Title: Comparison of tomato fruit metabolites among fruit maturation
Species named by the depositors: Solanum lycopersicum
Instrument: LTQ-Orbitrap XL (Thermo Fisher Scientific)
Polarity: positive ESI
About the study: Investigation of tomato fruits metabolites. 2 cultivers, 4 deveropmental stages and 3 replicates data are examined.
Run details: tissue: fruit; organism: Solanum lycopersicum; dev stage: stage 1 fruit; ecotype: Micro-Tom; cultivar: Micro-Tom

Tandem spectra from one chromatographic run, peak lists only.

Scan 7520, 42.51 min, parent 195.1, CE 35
185.9	1
194.7	999

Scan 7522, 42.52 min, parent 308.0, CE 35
130.8	1
138.9	1
183.1	1
193.1	1
248.7	1
263.0	1
266.7	1
273.0	1
276.9	1
289.9	2
290.7	2
291.4	1
299.0	1
307.7	999

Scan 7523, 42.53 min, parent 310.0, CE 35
169.0	1
177.9	1
194.0	1
231.0	1
234.0	1
235.9	1
263.8	1
264.8	1
267.7	6
273.8	1
291.7	2
292.9	1
304.0	1
309.6	999

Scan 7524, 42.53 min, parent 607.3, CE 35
607.0	999

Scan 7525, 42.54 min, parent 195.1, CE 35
150.8	1
177.0	1
194.7	999

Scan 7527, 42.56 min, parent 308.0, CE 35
108.9	1
245.1	1
247.8	1
263.1	1
270.1	1
272.3	1
273.0	1
280.0	1
281.7	1
289.2	1
289.8	3
290.7	1
298.9	1
307.6	999

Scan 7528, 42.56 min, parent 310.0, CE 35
124.1	1
211.8	1
250.1	1
251.8	1
263.7	1
267.7	6
286.9	1
289.3	1
291.0	1
292.0	3
292.9	1
298.8	1
300.8	1
309.6	999

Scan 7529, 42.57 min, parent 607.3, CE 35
607.0	999

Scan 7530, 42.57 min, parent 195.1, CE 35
134.9	1
153.0	1
158.9	1
176.9	1
194.7	999

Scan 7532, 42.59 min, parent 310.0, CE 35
122.9	1
213.9	1
249.9	1
263.8	1
264.8	1
268.9	1
275.0	1
279.1	1
281.7	1
291.9	3
292.9	1
299.2	1
300.7	1
309.6	999

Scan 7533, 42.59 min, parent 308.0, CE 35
140.9	1
230.8	1
243.2	1
243.9	1
247.7	1
265.1	1
265.7	6
266.7	1
271.3	1
272.9	1
280.9	1
289.7	2
290.7	1
307.6	999

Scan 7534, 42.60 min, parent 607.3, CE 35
607.0	999

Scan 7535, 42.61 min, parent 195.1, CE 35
158.8	1
194.7	999

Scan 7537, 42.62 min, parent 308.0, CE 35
115.0	1
152.9	1
168.8	1
195.0	1
242.8	1
265.7	7
266.7	1
272.3	1
273.0	1
279.9	1
281.7	1
287.7	1
289.7	2
307.7	999

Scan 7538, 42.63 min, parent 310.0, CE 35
130.8	1
178.8	1
197.8	1
206.0	1
250.7	1
251.8	1
268.8	1
274.3	1
286.3	1
291.0	1
291.9	2
292.9	1
300.8	1
309.6	999

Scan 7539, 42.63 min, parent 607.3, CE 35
607.0	999

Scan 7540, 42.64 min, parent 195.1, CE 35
122.8	255
135.0	565
137.0	117
149.0	620
159.1	110
174.9	395
177.0	999

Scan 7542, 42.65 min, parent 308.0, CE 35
164.2	1
167.1	1
201.9	1
248.1	1
249.8	1
259.2	1
259.8	1
265.7	5
266.7	1
282.0	1
288.0	1
289.8	2
290.8	2
307.6	999

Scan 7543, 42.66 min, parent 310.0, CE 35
165.8	1
167.9	1
236.9	1
249.8	1
251.1	1
263.9	1
264.9	1
267.1	1
275.0	1
281.7	1
292.0	3
293.0	1
300.0	1
309.6	999

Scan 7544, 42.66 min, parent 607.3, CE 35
607.0	999

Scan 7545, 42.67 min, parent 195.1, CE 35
148.9	561
177.0	999

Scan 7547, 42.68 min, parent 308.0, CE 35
178.9	1
181.1	1
203.8	1
222.8	1
243.8	1
249.7	1
263.9	1
266.8	1
271.7	1
272.7	1
287.2	1
289.8	2
290.8	1
307.6	999

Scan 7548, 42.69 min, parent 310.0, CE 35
133.0	1
196.9	1
243.9	1
249.9	1
250.7	1
251.8	1
257.8	1
268.8	1
273.8	1
281.8	1
291.2	1
291.8	2
292.7	1
309.7	999

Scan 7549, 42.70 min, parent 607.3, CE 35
607.0	999

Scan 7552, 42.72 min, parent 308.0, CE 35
168.9	1
224.7	1
234.8	1
244.1	1
265.7	4
266.8	1
272.2	1
276.8	1
279.7	1
286.8	1
289.1	1
290.1	3
290.9	2
307.6	999

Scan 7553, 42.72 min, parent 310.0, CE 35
198.1	1
222.0	1
244.2	1
249.3	1
251.0	1
251.8	1
252.8	1
268.8	1
273.7	1
281.8	1
289.3	1
292.1	2
292.8	1
309.7	999

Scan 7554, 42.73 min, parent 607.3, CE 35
607.0	999

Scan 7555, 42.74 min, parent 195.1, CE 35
138.9	1
176.9	1
185.1	1
194.7	999

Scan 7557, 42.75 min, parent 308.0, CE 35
235.9	1
248.2	1
249.8	1
261.8	1
267.9	1
279.7	1
280.7	1
285.3	1
287.3	1
287.9	1
288.8	1
289.7	2
290.8	2
307.7	999

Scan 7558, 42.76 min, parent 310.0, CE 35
128.9	1
174.9	1
193.9	1
236.0	1
247.0	1
252.0	1
254.0	1
268.8	1
281.9	1
291.0	1
291.9	2
292.9	1
294.9	1
309.7	999

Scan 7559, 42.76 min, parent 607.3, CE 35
607.0	999

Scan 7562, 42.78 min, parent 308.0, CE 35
137.0	1
181.1	1
248.7	1
260.0	1
261.9	1
265.7	4
272.0	1
272.7	1
280.1	1
289.9	1
290.8	1
295.9	1
299.3	1
307.6	999

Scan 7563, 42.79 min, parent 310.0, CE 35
128.0	1
224.1	1
251.8	1
263.8	1
264.7	1
268.8	1
273.0	1
273.8	1
281.7	1
282.7	1
290.9	1
291.8	4
292.8	1
309.6	999

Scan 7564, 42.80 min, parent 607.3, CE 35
607.0	999

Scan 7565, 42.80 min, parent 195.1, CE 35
174.1	999

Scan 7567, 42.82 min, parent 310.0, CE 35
136.9	1
214.0	1
232.0	1
246.8	1
250.0	1
264.0	1
267.7	6
272.8	1
281.7	1
283.0	1
290.7	1
291.9	2
292.8	1
309.6	999

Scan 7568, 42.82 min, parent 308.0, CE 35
307.7	999

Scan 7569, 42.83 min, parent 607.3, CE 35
607.0	999

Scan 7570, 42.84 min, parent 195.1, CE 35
194.7	999

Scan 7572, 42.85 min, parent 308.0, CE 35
124.9	1
144.8	1
157.9	1
168.9	1
174.0	1
197.8	1
219.8	1
250.0	1
261.8	1
278.2	1
279.9	1
289.8	2
290.9	1
307.6	999

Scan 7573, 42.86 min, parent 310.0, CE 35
99.9	1
179.9	1
196.8	1
222.8	1
245.8	1
252.0	1
261.3	1
265.3	1
267.7	3
281.8	1
289.7	1
291.9	2
309.6	999

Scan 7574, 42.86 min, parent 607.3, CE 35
607.0	999

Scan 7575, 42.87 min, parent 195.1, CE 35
167.8	999

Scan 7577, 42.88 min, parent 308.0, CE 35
136.9	1
140.9	1
239.7	1
244.8	1
248.7	1
249.9	1
265.7	4
272.1	1
272.8	1
279.7	1
287.3	1
289.8	2
291.0	1
307.6	999

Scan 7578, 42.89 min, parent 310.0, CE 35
235.1	1
241.9	1
246.9	1
248.9	1
250.8	1
251.9	1
259.8	1
263.8	1
274.0	1
281.8	1
290.9	1
291.9	4
300.8	1
309.6	999

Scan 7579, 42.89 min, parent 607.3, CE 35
607.0	999

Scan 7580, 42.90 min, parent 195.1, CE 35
177.0	1
194.7	999

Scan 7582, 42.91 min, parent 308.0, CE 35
139.9	1
169.0	1
196.0	1
216.9	1
239.8	1
244.8	1
250.2	1
265.7	6
266.7	1
279.7	1
289.9	2
290.8	2
298.8	1
307.6	999

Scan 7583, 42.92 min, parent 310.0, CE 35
195.9	1
251.8	1
264.3	1
267.7	6
273.9	1
274.8	1
281.8	1
283.9	1
286.7	1
289.7	1
291.2	1
291.9	3
292.9	1
309.6	999

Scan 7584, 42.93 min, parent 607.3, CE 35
607.0	999

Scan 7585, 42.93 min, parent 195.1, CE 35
152.9	1
176.9	1
194.7	999

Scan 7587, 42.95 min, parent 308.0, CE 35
95.0	1
150.8	1
224.9	1
248.1	1
249.1	1
265.7	6
266.9	1
272.7	1
278.8	1
279.8	1
287.8	1
290.7	2
298.8	1
307.6	999

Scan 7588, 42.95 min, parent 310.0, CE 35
151.9	1
169.1	1
178.8	1
218.8	1
241.8	1
251.1	1
251.9	1
263.7	1
264.8	1
278.8	1
286.9	1
291.8	3
300.9	1
309.6	999

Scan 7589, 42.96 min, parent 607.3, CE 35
607.0	999

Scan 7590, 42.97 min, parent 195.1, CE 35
134.9	747
158.9	999

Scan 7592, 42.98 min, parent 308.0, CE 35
211.0	1
247.1	1
247.8	1
248.9	1
261.8	1
266.7	1
271.7	1
276.0	1
279.8	1
280.7	1
284.1	1
289.8	2
290.9	1
307.7	999

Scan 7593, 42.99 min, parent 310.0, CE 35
184.8	1
241.8	1
247.0	1
250.8	1
253.0	1
263.8	1
266.0	1
266.8	1
268.8	1
273.8	1
274.8	1
289.8	1
291.8	3
309.6	999

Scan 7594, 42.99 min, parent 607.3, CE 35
607.0	999

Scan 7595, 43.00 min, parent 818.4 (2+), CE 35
471.9	26
679.8	18
736.3	82
737.1	19
786.1	89
786.8	173
787.7	29
809.5	127
810.4	226
811.2	27
818.1	999
818.8	727
1164.3	35
1165.2	41

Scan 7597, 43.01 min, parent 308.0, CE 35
140.8	1
212.2	1
226.8	1
248.8	1
253.9	1
264.0	1
267.2	1
277.0	1
279.8	1
280.8	1
289.8	2
290.8	2
299.0	1
307.6	999

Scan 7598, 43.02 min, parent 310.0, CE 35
309.7	999

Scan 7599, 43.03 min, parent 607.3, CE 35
607.0	999

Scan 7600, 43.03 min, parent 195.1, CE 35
134.9	192
154.9	999
166.8	192

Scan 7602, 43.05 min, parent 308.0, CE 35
168.9	1
184.8	1
195.1	1
235.0	1
239.8	1
244.3	1
247.8	1
273.0	1
279.9	1
288.8	1
289.9	3
290.8	1
298.7	1
307.7	999

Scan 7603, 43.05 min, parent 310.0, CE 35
138.9	1
139.9	1
212.9	1
214.0	1
224.9	1
234.8	1
251.9	1
267.7	5
274.0	1
281.8	1
289.9	1
291.9	2
292.8	1
309.6	999

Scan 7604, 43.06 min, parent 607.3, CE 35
606.9	999

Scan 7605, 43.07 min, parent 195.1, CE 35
194.7	999

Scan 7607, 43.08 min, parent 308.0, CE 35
307.7	999

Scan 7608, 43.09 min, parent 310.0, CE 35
267.7	7
309.7	999

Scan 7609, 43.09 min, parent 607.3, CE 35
607.0	999

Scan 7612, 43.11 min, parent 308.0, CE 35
169.8	1
189.0	1
198.0	1
202.8	1
229.9	1
261.8	1
266.7	1
271.0	1
279.9	1
280.8	1
289.8	2
290.9	1
295.7	1
307.7	999

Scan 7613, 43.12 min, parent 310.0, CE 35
120.9	1
150.8	1
181.9	1
184.9	1
233.8	1
246.7	1
268.7	1
269.9	1
281.8	1
289.3	1
291.2	1
291.9	5
292.9	1
309.6	999

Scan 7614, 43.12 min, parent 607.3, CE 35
607.0	999

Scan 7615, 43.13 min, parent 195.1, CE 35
151.1	1
152.8	1
194.7	999

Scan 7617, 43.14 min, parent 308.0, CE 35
307.7	999

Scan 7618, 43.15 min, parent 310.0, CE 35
126.9	1
170.8	1
174.9	1
197.9	1
252.0	1
252.9	1
268.7	1
281.9	1
288.9	1
290.9	1
291.9	3
292.8	1
300.9	1
309.6	999

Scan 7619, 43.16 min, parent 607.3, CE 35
607.0	999

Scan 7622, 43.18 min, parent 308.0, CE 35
307.7	999

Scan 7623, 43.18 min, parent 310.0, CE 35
309.7	999

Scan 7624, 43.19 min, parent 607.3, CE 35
606.9	999

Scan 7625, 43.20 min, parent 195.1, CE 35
149.2	1
152.8	1
161.8	1
176.8	1
194.7	999

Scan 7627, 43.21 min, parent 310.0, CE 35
171.8	1
226.0	1
233.9	1
249.8	1
252.9	1
263.8	1
264.8	1
274.8	1
281.2	1
281.8	1
291.8	3
292.9	1
300.8	1
309.6	999

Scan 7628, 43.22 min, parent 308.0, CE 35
307.7	999

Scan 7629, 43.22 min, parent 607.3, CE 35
607.0	999

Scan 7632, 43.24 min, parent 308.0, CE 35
307.7	999

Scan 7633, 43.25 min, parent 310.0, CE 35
127.0	1
189.9	1
232.8	1
251.9	1
253.7	1
267.7	4
268.8	1
274.0	1
281.8	1
289.0	1
291.8	5
292.8	1
300.7	1
309.6	999

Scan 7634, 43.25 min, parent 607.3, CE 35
607.0	999

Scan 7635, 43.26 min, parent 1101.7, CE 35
485.0	90
486.0	82
607.1	43
647.1	170
648.1	142
665.0	670
666.0	999
835.0	49
859.4	45
892.1	120
893.1	229
1043.3	88
1044.2	629
1084.2	560

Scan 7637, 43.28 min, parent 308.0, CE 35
147.0	1
168.8	1
170.0	1
204.0	1
236.1	1
243.8	1
248.8	1
253.9	1
262.7	1
272.8	1
279.8	1
289.8	1
307.7	999

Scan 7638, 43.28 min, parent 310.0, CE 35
139.9	1
167.8	1
168.9	1
170.9	1
195.9	1
211.8	1
215.0	1
251.8	1
268.9	1
291.0	1
291.9	3
292.9	1
300.9	1
309.6	999

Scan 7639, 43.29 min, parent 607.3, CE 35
607.0	999
